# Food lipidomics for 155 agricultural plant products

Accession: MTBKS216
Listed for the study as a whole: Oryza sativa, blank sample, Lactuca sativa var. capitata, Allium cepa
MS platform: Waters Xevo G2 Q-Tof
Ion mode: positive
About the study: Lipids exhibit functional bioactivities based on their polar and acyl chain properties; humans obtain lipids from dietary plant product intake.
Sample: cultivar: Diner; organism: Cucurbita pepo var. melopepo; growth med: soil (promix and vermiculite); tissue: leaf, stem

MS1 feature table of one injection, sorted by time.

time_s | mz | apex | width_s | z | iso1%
320 | 690.510 | 7.1e2 | 25 | - | -
320 | 443.363 | 5.6e2 | 12 | - | -
320 | 714.495 | 5.2e2 | 16 | - | -
322 | 552.509 | 1.2e3 | 14 | - | -
322 | 149.023 | 9.5e2 | 12 | - | -
322 | 924.712 | 7.0e2 | 10 | - | -
322 | 170.129 | 6.9e2 | 11 | - | -
322 | 569.446 | 5.2e2 | 17 | - | -
322 | 787.621 | 3.6e2 | 20 | - | -
324 | 391.279 | 1.1e3 | 19 | 1 | 31
324 | 188.957 | 7.2e2 | 37 | - | -
324 | 868.540 | 7.1e2 | 10 | - | -
324 | 874.533 | 7.1e2 | 8 | - | -
324 | 843.593 | 5.8e2 | 17 | - | -
324 | 279.156 | 3.7e2 | 30 | - | -
326 | 569.434 | 9.6e2 | 29 | - | -
326 | 578.518 | 9.0e2 | 14 | - | -
326 | 147.932 | 7.8e2 | 26 | - | -
326 | 177.164 | 5.7e2 | 12 | - | -
326 | 425.285 | 4.0e2 | 14 | - | -
326 | 909.522 | 3.6e2 | 35 | - | -
328 | 815.649 | 1.3e3 | 20 | - | -
328 | 479.447 | 1.2e3 | 22 | - | -
328 | 856.672 | 1.1e3 | 8 | - | -
328 | 975.735 | 9.7e2 | 10 | - | -
328 | 685.617 | 7.8e2 | 14 | 1 | 57
328 | 857.618 | 6.7e2 | 22 | - | -
328 | 880.686 | 4.1e2 | 10 | - | -
330 | 952.599 | 1.5e3 | 29 | - | -
330 | 786.585 | 1.0e3 | 11 | - | -
330 | 874.585 | 5.0e2 | 21 | - | -
330 | 869.658 | 4.9e2 | 19 | - | -
330 | 1070.787 | 3.5e2 | 14 | - | -
330 | 992.623 | 3.1e2 | 15 | - | -
332 | 915.525 | 5.7e2 | 8 | - | -
332 | 891.500 | 4.1e2 | 7 | - | -
335 | 885.660 | 3.7e2 | 12 | - | -
335 | 792.560 | 3.7e2 | 14 | - | -
336 | 710.483 | 7.9e2 | 24 | - | -
336 | 842.588 | 7.0e2 | 12 | - | -
336 | 866.659 | 6.5e2 | 9 | - | -
336 | 716.522 | 4.5e2 | 21 | - | -
337 | 784.596 | 1.2e3 | 17 | - | -
337 | 859.636 | 1.0e3 | 7 | - | -
337 | 998.745 | 9.2e2 | 10 | - | -
337 | 886.551 | 6.9e2 | 19 | - | -
337 | 713.489 | 3.5e2 | 11 | - | -
339 | 1192.847 | 6.9e2 | 15 | 1 | 70
339 | 425.293 | 6.7e2 | 13 | - | -
339 | 822.677 | 6.4e2 | 7 | - | -
339 | 691.512 | 4.2e2 | 11 | - | -
341 | 916.574 | 1.1e3 | 7 | - | -
341 | 884.660 | 7.1e2 | 19 | - | -
341 | 979.747 | 5.0e2 | 7 | - | -
343 | 842.641 | 1.1e3 | 16 | - | -
343 | 190.959 | 9.1e2 | 86 | - | -
343 | 149.930 | 6.1e2 | 21 | - | -
343 | 886.561 | 4.9e2 | 19 | - | -
343 | 424.785 | 4.7e2 | 5 | - | -
344 | 1070.791 | 1.3e3 | 10 | 1 | 63
344 | 782.570 | 1.0e3 | 28 | - | -
344 | 783.558 | 5.2e2 | 7 | - | -
344 | 876.738 | 3.0e2 | 7 | - | -
345 | 759.584 | 1.0e3 | 12 | - | -
345 | 786.594 | 9.7e2 | 13 | 1 | 47
345 | 889.576 | 7.3e2 | 11 | - | -
345 | 861.648 | 6.7e2 | 5 | - | -
345 | 575.500 | 6.3e2 | 29 | - | -
345 | 874.569 | 4.7e2 | 8 | - | -
345 | 800.729 | 3.0e2 | 8 | - | -
347 | 848.613 | 1.5e3 | 12 | - | -
347 | 759.570 | 1.3e3 | 24 | - | -
347 | 712.484 | 9.5e2 | 14 | - | -
347 | 573.491 | 8.0e2 | 17 | 1 | 41
347 | 785.582 | 7.9e2 | 8 | - | -
347 | 991.630 | 6.6e2 | 7 | - | -
347 | 555.453 | 5.6e2 | 12 | - | -
347 | 966.717 | 4.2e2 | 6 | - | -
347 | 410.788 | 3.1e2 | 15 | - | -
348 | 1058.754 | 7.5e2 | 9 | - | -
348 | 449.343 | 4.7e2 | 17 | - | -
349 | 714.491 | 7.2e2 | 13 | - | -
349 | 1055.815 | 6.2e2 | 16 | - | -
349 | 715.503 | 6.0e2 | 12 | - | -
349 | 908.524 | 5.7e2 | 19 | - | -
349 | 378.334 | 4.8e2 | 14 | - | -
349 | 845.703 | 3.3e2 | 14 | - | -
352 | 577.516 | 1.4e3 | 8 | - | -
352 | 579.533 | 1.3e3 | 7 | - | -
352 | 551.428 | 1.2e3 | 14 | - | -
352 | 402.293 | 1.2e3 | 6 | - | -
352 | 690.504 | 1.2e3 | 24 | - | -
352 | 835.643 | 1.2e3 | 15 | - | -
352 | 935.596 | 8.9e2 | 6 | - | -
352 | 118.087 | 3.7e2 | 13 | - | -
352 | 713.686 | 3.3e2 | 8 | - | -
352 | 793.588 | 3.3e2 | 19 | - | -
354 | 640.591 | 7.7e2 | 8 | - | -
354 | 902.545 | 7.5e2 | 13 | - | -
354 | 861.078 | 5.4e2 | 14 | - | -
354 | 885.632 | 3.1e2 | 12 | - | -
355 | 424.794 | 1.2e3 | 6 | - | -
355 | 688.623 | 9.9e2 | 11 | - | -
355 | 726.695 | 8.7e2 | 7 | - | -
357 | 839.658 | 1.4e3 | 5 | - | -
357 | 870.692 | 1.3e3 | 12 | - | -
357 | 149.024 | 7.3e2 | 27 | - | -
357 | 392.288 | 4.4e2 | 14 | - | -
359 | 862.659 | 5.6e2 | 19 | - | -
359 | 889.522 | 4.3e2 | 15 | - | -
359 | 782.543 | 4.2e2 | 18 | - | -
359 | 167.034 | 4.1e2 | 44 | - | -
361 | 589.515 | 1.6e3 | 6 | - | -
361 | 424.791 | 1.2e3 | 14 | - | -
361 | 764.633 | 1.0e3 | 16 | - | -
361 | 363.267 | 8.6e2 | 10 | - | -
361 | 1002.777 | 7.9e2 | 6 | - | -
361 | 844.606 | 3.3e2 | 19 | - | -
361 | 884.610 | 3.3e2 | 29 | - | -
362 | 690.517 | 1.1e3 | 9 | - | -
362 | 796.659 | 1.0e3 | 7 | - | -
362 | 814.654 | 8.5e2 | 7 | - | -
362 | 448.836 | 7.3e2 | 22 | - | -
362 | 573.482 | 4.9e2 | 17 | - | -
362 | 892.547 | 4.7e2 | 14 | - | -
362 | 711.483 | 4.3e2 | 20 | - | -
362 | 915.557 | 3.5e2 | 20 | - | -
362 | 673.483 | 3.2e2 | 14 | - | -
362 | 407.366 | 3.0e2 | 27 | - | -
363 | 895.557 | 9.5e2 | 27 | - | -
364 | 872.376 | 1.4e3 | 11 | - | -
364 | 871.968 | 1.1e3 | 6 | - | -
364 | 873.369 | 9.4e2 | 11 | - | -
364 | 714.505 | 6.8e2 | 14 | - | -
364 | 873.832 | 4.7e2 | 9 | - | -
366 | 870.746 | 6.9e2 | 10 | - | -
366 | 870.479 | 4.1e2 | 9 | - | -
366 | 908.508 | 3.2e2 | 22 | - | -
367 | 871.310 | 1.5e3 | 8 | - | -
367 | 165.129 | 1.2e3 | 12 | - | -
367 | 838.666 | 1.0e3 | 10 | - | -
367 | 846.726 | 8.3e2 | 7 | - | -
367 | 524.503 | 6.3e2 | 24 | - | -
367 | 693.450 | 4.0e2 | 11 | - | -
367 | 1443.959 | 3.6e2 | 9 | - | -
369 | 1027.751 | 6.4e2 | 11 | - | -
369 | 671.467 | 5.2e2 | 25 | - | -
369 | 713.496 | 4.4e2 | 30 | - | -
371 | 896.705 | 9.1e2 | 15 | - | -
371 | 712.501 | 8.8e2 | 11 | - | -
371 | 899.650 | 8.2e2 | 19 | - | -
371 | 508.473 | 5.0e2 | 17 | - | -
373 | 170.129 | 7.7e2 | 15 | - | -
373 | 842.600 | 7.1e2 | 12 | - | -
373 | 554.546 | 6.9e2 | 8 | - | -
373 | 896.661 | 5.7e2 | 9 | - | -
375 | 857.674 | 1.2e3 | 9 | - | -
375 | 710.473 | 9.4e2 | 35 | - | -
375 | 779.535 | 5.1e2 | 29 | - | -
375 | 577.521 | 4.4e2 | 9 | - | -
375 | 886.734 | 3.7e2 | 13 | - | -
375 | 783.579 | 3.6e2 | 16 | - | -
375 | 1442.936 | 3.6e2 | 13 | - | -
377 | 1074.813 | 1.3e3 | 8 | 1 | 59
377 | 461.366 | 4.2e2 | 11 | - | -
377 | 876.646 | 4.1e2 | 13 | - | -
377 | 871.877 | 3.1e2 | 12 | - | -
378 | 1035.741 | 1.1e3 | 5 | - | -
378 | 758.554 | 1.0e3 | 9 | - | -
378 | 642.606 | 8.2e2 | 3 | - | -
378 | 188.959 | 7.8e2 | 38 | - | -
378 | 551.409 | 5.0e2 | 22 | - | -
378 | 864.673 | 4.2e2 | 9 | - | -
378 | 575.508 | 3.4e2 | 23 | - | -
380 | 840.649 | 6.9e2 | 10 | - | -
380 | 716.529 | 4.8e2 | 14 | - | -
380 | 691.507 | 4.6e2 | 6 | - | -
380 | 695.454 | 4.2e2 | 8 | - | -
380 | 177.169 | 3.8e2 | 7 | - | -
380 | 747.620 | 8.3e2 | 10 | - | -
380 | 833.677 | 4.6e2 | 5 | - | -
380 | 695.462 | 4.5e2 | 33 | - | -
380 | 203.181 | 4.5e2 | 7 | - | -
382 | 780.036 | 1.1e3 | 12 | 2 | 146
382 | 392.283 | 3.7e2 | 15 | - | -
383 | 1056.802 | 1.5e3 | 8 | - | -
383 | 1465.906 | 3.6e2 | 9 | - | -
383 | 333.257 | 3.5e2 | 7 | - | -
383 | 392.776 | 3.2e2 | 15 | - | -
383 | 840.610 | 3.0e2 | 8 | - | -
384 | 832.233 | 5.8e2 | 5 | - | -
384 | 839.675 | 3.4e2 | 7 | - | -
385 | 784.565 | 1.3e3 | 6 | - | -
385 | 170.132 | 7.2e2 | 23 | - | -
385 | 461.378 | 6.9e2 | 13 | - | -
385 | 724.655 | 6.4e2 | 7 | - | -
385 | 716.656 | 5.3e2 | 9 | - | -
385 | 493.498 | 5.3e2 | 7 | - | -
385 | 573.496 | 4.2e2 | 9 | - | -
385 | 701.599 | 3.9e2 | 5 | - | -
386 | 778.543 | 7.7e2 | 9 | - | -
386 | 536.441 | 5.1e2 | 23 | - | -
386 | 672.476 | 3.3e2 | 7 | - | -
386 | 912.765 | 3.2e2 | 9 | - | -
388 | 846.714 | 1.5e3 | 10 | 1 | 45
388 | 535.418 | 1.0e3 | 11 | - | -
388 | 1443.930 | 7.1e2 | 9 | 1 | 69
389 | 149.935 | 7.4e2 | 8 | - | -
389 | 684.606 | 5.4e2 | 8 | - | -
390 | 646.592 | 1.5e3 | 5 | 1 | 29
390 | 685.609 | 1.2e3 | 6 | - | -
390 | 413.797 | 1.1e3 | 16 | 2 | 70
390 | 429.327 | 8.9e2 | 5 | - | -
390 | 784.644 | 8.7e2 | 5 | 1 | 39
390 | 167.037 | 6.3e2 | 13 | - | -
390 | 702.623 | 5.4e2 | 10 | - | -
390 | 581.469 | 4.8e2 | 22 | - | -
391 | 869.696 | 9.5e2 | 4 | - | -
391 | 551.541 | 7.1e2 | 5 | - | -
391 | 874.529 | 5.5e2 | 8 | - | -
391 | 568.563 | 4.6e2 | 3 | - | -
391 | 462.858 | 3.9e2 | 8 | 2 | 68
391 | 780.629 | 9.4e2 | 13 | 1 | 79
391 | 774.270 | 6.2e2 | 3 | - | -
391 | 905.554 | 4.9e2 | 4 | - | -
391 | 691.517 | 4.6e2 | 9 | - | -
391 | 652.652 | 4.5e2 | 5 | 1 | 60
391 | 772.291 | 4.2e2 | 5 | - | -
391 | 886.711 | 3.6e2 | 5 | - | -
391 | 279.159 | 3.2e2 | 4 | - | -
392 | 536.502 | 1.3e3 | 5 | - | -
392 | 847.700 | 7.0e2 | 3 | - | -
392 | 905.762 | 7.0e2 | 4 | 1 | 89
392 | 896.696 | 6.2e2 | 10 | - | -
392 | 854.660 | 5.6e2 | 6 | - | -
392 | 712.493 | 5.2e2 | 5 | - | -
392 | 781.542 | 5.1e2 | 15 | 1 | 52
392 | 688.511 | 5.0e2 | 4 | - | -
392 | 649.612 | 4.9e2 | 5 | - | -
392 | 899.657 | 4.5e2 | 5 | - | -
392 | 714.492 | 4.2e2 | 9 | - | -
393 | 778.538 | 1.1e3 | 13 | - | -
393 | 551.533 | 6.1e2 | 2 | - | -
393 | 885.733 | 4.5e2 | 3 | - | -
393 | 573.500 | 3.9e2 | 4 | - | -
393 | 556.441 | 3.6e2 | 5 | - | -
393 | 391.279 | 1.4e3 | 6 | - | -
393 | 1056.775 | 5.4e2 | 6 | - | -
394 | 754.732 | 7.1e2 | 5 | - | -
394 | 1037.771 | 4.9e2 | 7 | - | -
394 | 693.451 | 3.4e2 | 8 | - | -
394 | 716.511 | 3.1e2 | 6 | - | -
394 | 575.548 | 1.3e3 | 4 | 1 | 42
394 | 779.533 | 6.8e2 | 3 | - | -
394 | 392.294 | 5.7e2 | 3 | - | -
394 | 714.522 | 4.4e2 | 5 | - | -
394 | 909.530 | 3.5e2 | 6 | - | -
395 | 872.695 | 6.7e2 | 4 | - | -
395 | 907.550 | 5.4e2 | 3 | - | -
395 | 894.541 | 1.2e3 | 3 | 1 | 63
395 | 429.318 | 7.9e2 | 6 | - | -
395 | 870.646 | 6.8e2 | 4 | - | -
395 | 873.497 | 6.5e2 | 5 | - | -
395 | 689.499 | 6.3e2 | 10 | - | -
395 | 844.679 | 4.6e2 | 5 | 1 | 58
395 | 547.489 | 4.4e2 | 4 | - | -
395 | 759.580 | 3.9e2 | 3 | - | -
395 | 760.583 | 3.8e2 | 4 | - | -
396 | 1076.832 | 4.6e2 | 4 | - | -
396 | 871.472 | 4.4e2 | 5 | - | -
396 | 586.582 | 3.7e2 | 5 | - | -
396 | 535.438 | 6.9e2 | 4 | - | -
396 | 698.715 | 4.9e2 | 6 | - | -
396 | 907.518 | 4.9e2 | 3 | - | -
396 | 885.725 | 3.3e2 | 4 | - | -
396 | 823.659 | 3.3e2 | 6 | - | -
397 | 1461.973 | 1.0e3 | 5 | - | -
397 | 896.712 | 7.0e2 | 12 | - | -
397 | 1445.942 | 4.8e2 | 4 | 1 | 64
397 | 868.690 | 4.4e2 | 6 | - | -
397 | 586.567 | 3.6e2 | 4 | - | -
397 | 892.505 | 3.4e2 | 5 | - | -
397 | 884.746 | 3.3e2 | 4 | - | -
398 | 544.547 | 1.1e3 | 6 | - | -
398 | 749.628 | 4.0e2 | 6 | - | -
398 | 1078.826 | 3.6e2 | 7 | - | -
398 | 537.511 | 3.5e2 | 7 | - | -
398 | 865.689 | 1.4e3 | 4 | - | -
398 | 870.619 | 8.9e2 | 4 | - | -
398 | 782.618 | 8.2e2 | 2 | - | -
398 | 537.501 | 7.9e2 | 4 | - | -
399 | 149.932 | 1.2e3 | 10 | - | -
399 | 188.959 | 1.1e3 | 9 | - | -
399 | 757.559 | 1.1e3 | 18 | - | -
399 | 147.932 | 1.1e3 | 19 | - | -
399 | 846.687 | 7.4e2 | 3 | - | -
399 | 881.651 | 4.8e2 | 4 | - | -
399 | 874.573 | 4.7e2 | 5 | - | -
399 | 199.170 | 3.2e2 | 6 | - | -
399 | 708.684 | 1.4e3 | 4 | 1 | 65
399 | 519.538 | 4.8e2 | 4 | - | -
399 | 784.641 | 4.3e2 | 1 | - | -
399 | 784.540 | 4.1e2 | 6 | - | -
400 | 1463.991 | 1.2e3 | 4 | - | -
400 | 881.625 | 1.2e3 | 4 | - | -
400 | 892.544 | 8.1e2 | 4 | - | -
400 | 887.741 | 7.5e2 | 5 | 1 | 43
400 | 929.622 | 7.2e2 | 5 | - | -
400 | 568.432 | 5.4e2 | 5 | - | -
400 | 575.503 | 5.1e2 | 4 | - | -
400 | 1437.973 | 5.0e2 | 2 | - | -
400 | 776.677 | 4.6e2 | 4 | - | -
400 | 414.294 | 4.3e2 | 4 | - | -
400 | 171.149 | 5.2e2 | 5 | - | -
400 | 1460.938 | 1.1e3 | 7 | - | -
400 | 170.129 | 9.4e2 | 2 | - | -
400 | 884.729 | 8.6e2 | 3 | - | -
400 | 554.429 | 7.1e2 | 2 | - | -
400 | 554.459 | 6.3e2 | 2 | - | -
400 | 595.479 | 5.8e2 | 7 | - | -
400 | 506.510 | 5.3e2 | 1 | - | -
400 | 1027.822 | 4.8e2 | 2 | - | -
400 | 842.579 | 4.8e2 | 4 | - | -
400 | 149.926 | 4.4e2 | 3 | - | -
400 | 908.502 | 4.4e2 | 4 | - | -
400 | 234.058 | 3.8e2 | 6 | - | -
400 | 844.695 | 3.2e2 | 2 | - | -
400 | 899.634 | 3.2e2 | 3 | - | -
401 | 544.532 | 9.4e2 | 4 | - | -
401 | 780.568 | 7.4e2 | 1 | - | -
401 | 690.518 | 7.4e2 | 7 | - | -
401 | 712.486 | 7.2e2 | 6 | 1 | 45
401 | 759.562 | 6.1e2 | 5 | - | -
401 | 907.532 | 5.4e2 | 2 | - | -
401 | 885.542 | 3.9e2 | 1 | - | -
401 | 930.611 | 3.8e2 | 6 | - | -
401 | 1446.956 | 3.4e2 | 2 | - | -
401 | 1463.974 | 1.1e3 | 9 | - | -
401 | 506.498 | 7.3e2 | 2 | - | -
401 | 710.477 | 6.8e2 | 6 | - | -
401 | 537.558 | 6.2e2 | 5 | 1 | 44
401 | 739.692 | 5.9e2 | 2 | - | -
401 | 1459.952 | 5.7e2 | 5 | - | -
401 | 896.694 | 5.6e2 | 4 | - | -
401 | 1445.925 | 5.4e2 | 6 | - | -
401 | 778.516 | 5.4e2 | 2 | - | -
401 | 862.758 | 5.3e2 | 2 | - | -
401 | 671.464 | 3.8e2 | 4 | - | -
401 | 520.549 | 3.5e2 | 4 | - | -
401 | 561.522 | 3.5e2 | 5 | - | -
401 | 886.748 | 9.2e2 | 5 | - | -
401 | 573.483 | 5.9e2 | 4 | - | -
401 | 846.696 | 5.6e2 | 5 | - | -
401 | 782.569 | 4.0e2 | 5 | - | -
401 | 698.612 | 3.6e2 | 2 | - | -
401 | 671.451 | 3.5e2 | 3 | - | -
401 | 1026.830 | 3.3e2 | 3 | - | -
401 | 1468.918 | 3.2e2 | 6 | - | -
401 | 899.650 | 3.1e2 | 3 | - | -
401 | 553.539 | 9.1e2 | 8 | - | -
401 | 392.286 | 5.0e2 | 3 | - | -
401 | 716.536 | 3.4e2 | 2 | - | -
401 | 785.583 | 3.3e2 | 2 | - | -
401 | 129.100 | 3.2e2 | 2 | - | -
402 | 883.695 | 1.4e3 | 4 | - | -
402 | 856.687 | 7.5e2 | 2 | - | -
402 | 338.342 | 7.1e2 | 2 | - | -
402 | 1461.948 | 5.2e2 | 9 | - | -
402 | 895.525 | 4.8e2 | 4 | - | -
402 | 917.681 | 4.5e2 | 3 | - | -
402 | 828.646 | 4.2e2 | 5 | - | -
402 | 1465.990 | 3.9e2 | 5 | - | -
402 | 569.427 | 3.2e2 | 3 | - | -
402 | 594.470 | 3.3e2 | 4 | - | -
403 | 778.539 | 1.1e3 | 6 | 1 | 57
403 | 147.935 | 9.2e2 | 4 | - | -
403 | 1463.946 | 9.0e2 | 2 | - | -
403 | 537.511 | 8.0e2 | 2 | - | -
403 | 690.494 | 7.8e2 | 2 | - | -
403 | 870.682 | 7.5e2 | 1 | - | -
403 | 552.453 | 5.1e2 | 3 | - | -
403 | 897.714 | 4.3e2 | 2 | - | -
403 | 593.463 | 4.2e2 | 2 | - | -
403 | 850.618 | 1.4e3 | 4 | 1 | 69
403 | 1058.822 | 1.4e3 | 6 | 1 | 69
403 | 884.693 | 6.9e2 | 3 | 1 | 35
403 | 1445.959 | 4.0e2 | 4 | - | -
403 | 670.611 | 3.8e2 | 2 | - | -
403 | 690.503 | 1.0e3 | 8 | - | -
403 | 190.956 | 6.1e2 | 2 | - | -
403 | 870.592 | 4.1e2 | 3 | - | -
403 | 761.669 | 3.8e2 | 4 | - | -
403 | 414.303 | 5.3e2 | 5 | - | -
403 | 856.665 | 4.3e2 | 1 | - | -
403 | 908.521 | 4.0e2 | 3 | - | -
403 | 568.430 | 3.6e2 | 3 | - | -
404 | 758.564 | 1.1e3 | 3 | - | -
404 | 554.450 | 5.9e2 | 4 | - | -
404 | 852.606 | 4.2e2 | 1 | - | -
404 | 847.701 | 3.5e2 | 2 | - | -
